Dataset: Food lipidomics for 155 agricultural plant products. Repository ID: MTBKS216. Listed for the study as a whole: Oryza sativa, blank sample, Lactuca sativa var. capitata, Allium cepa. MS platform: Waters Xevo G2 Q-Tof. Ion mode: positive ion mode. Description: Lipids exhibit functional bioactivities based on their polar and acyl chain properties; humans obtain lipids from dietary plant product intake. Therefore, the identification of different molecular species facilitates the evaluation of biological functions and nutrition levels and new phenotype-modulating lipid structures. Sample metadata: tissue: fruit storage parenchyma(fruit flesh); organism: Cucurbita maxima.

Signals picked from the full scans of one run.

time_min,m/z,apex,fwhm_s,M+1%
7.36,784.580,3.1e2,2,-
7.36,851.689,2.9e2,6,-
7.36,753.684,2.9e2,6,-
7.36,993.776,2.4e2,4,-
7.36,149.024,9.2e2,12,-
7.36,167.035,6.5e2,6,-
7.36,338.347,6.1e2,7,-
7.36,693.451,5.5e2,13,-
7.36,891.714,3.5e2,1,-
7.36,759.565,3.0e2,10,-
7.36,129.102,2.7e2,5,-
7.37,781.553,3.0e2,2,-
7.38,922.315,4.4e2,3,45
7.38,714.497,3.6e2,9,-
7.38,909.698,3.1e2,9,-
7.39,710.476,1.0e3,12,-
7.39,983.584,5.4e2,6,-
7.39,915.684,4.8e2,7,-
7.39,716.520,3.4e2,10,-
7.39,1011.804,2.7e2,10,80
7.41,983.621,1.0e3,8,47
7.41,712.497,9.8e2,7,-
7.41,948.767,8.1e2,8,-
7.41,147.932,7.1e2,10,-
7.41,689.470,5.1e2,5,-
7.41,756.563,3.9e2,11,-
7.44,914.658,8.8e2,7,-
7.44,188.960,6.4e2,8,-
7.44,149.929,5.6e2,11,-
7.44,980.790,4.4e2,7,-
7.44,950.771,3.4e2,7,-
7.44,894.537,2.8e2,8,-
7.46,149.932,8.3e2,8,-
7.46,949.753,6.4e2,8,-
7.46,740.660,4.6e2,8,-
7.46,171.147,3.9e2,10,-
7.48,711.460,2.3e2,13,-
7.49,689.500,8.0e2,4,-
7.49,190.960,6.3e2,7,-
7.49,573.498,3.5e2,11,-
7.49,711.470,3.4e2,12,-
7.51,919.754,7.4e2,8,-
7.51,822.637,5.3e2,7,-
7.51,671.466,3.7e2,11,-
7.52,170.129,9.2e2,34,-
7.52,704.634,8.9e2,3,54
7.52,392.283,5.1e2,7,-
7.52,922.762,4.7e2,5,-
7.52,199.169,3.3e2,4,-
7.52,445.368,3.3e2,5,-
7.52,711.492,2.7e2,11,-
7.53,794.611,1.1e3,7,-
7.53,884.744,5.1e2,5,-
7.53,540.464,3.6e2,3,-
7.54,916.796,8.7e2,9,-
7.54,806.629,4.4e2,2,-
7.54,551.423,3.3e2,17,-
7.54,715.430,2.9e2,4,-
7.55,821.643,5.1e2,6,-
7.56,767.677,4.7e2,5,-
7.56,847.668,3.5e2,4,-
7.56,759.552,3.2e2,3,-
7.57,392.296,2.7e2,4,-
7.57,824.675,2.5e2,7,-
7.58,689.488,6.8e2,14,-
7.58,713.497,4.7e2,4,-
7.58,338.338,3.9e2,4,-
7.58,671.611,3.5e2,5,-
7.58,695.465,3.4e2,4,-
7.58,409.380,2.5e2,7,-
7.58,766.681,9.7e2,6,-
7.58,444.374,8.0e2,9,-
7.58,767.705,7.5e2,4,-
7.58,756.532,6.7e2,3,-
7.58,792.702,2.4e2,4,-
7.60,710.476,7.4e2,22,-
7.60,754.690,6.7e2,8,-
7.60,755.688,6.4e2,4,-
7.60,575.495,3.2e2,9,-
7.60,156.113,3.2e2,3,-
7.60,893.716,2.9e2,5,-
7.60,445.387,2.6e2,12,-
7.63,998.829,1.1e3,10,-
7.63,714.504,4.9e2,12,-
7.63,851.700,3.9e2,5,-
7.63,792.721,3.7e2,8,-
7.63,279.160,3.7e2,13,-
7.63,926.749,3.4e2,8,-
7.63,203.179,2.8e2,7,-
7.66,939.785,8.5e2,10,-
7.66,188.956,6.6e2,12,-
7.66,925.761,6.1e2,7,-
7.66,671.458,4.2e2,30,-
7.66,713.481,3.8e2,20,-
7.66,871.575,3.0e2,12,-
7.66,957.791,2.9e2,9,-
7.66,574.499,2.5e2,10,-
7.66,694.455,2.5e2,7,-
7.69,147.932,8.4e2,17,-
7.69,190.957,7.5e2,11,-
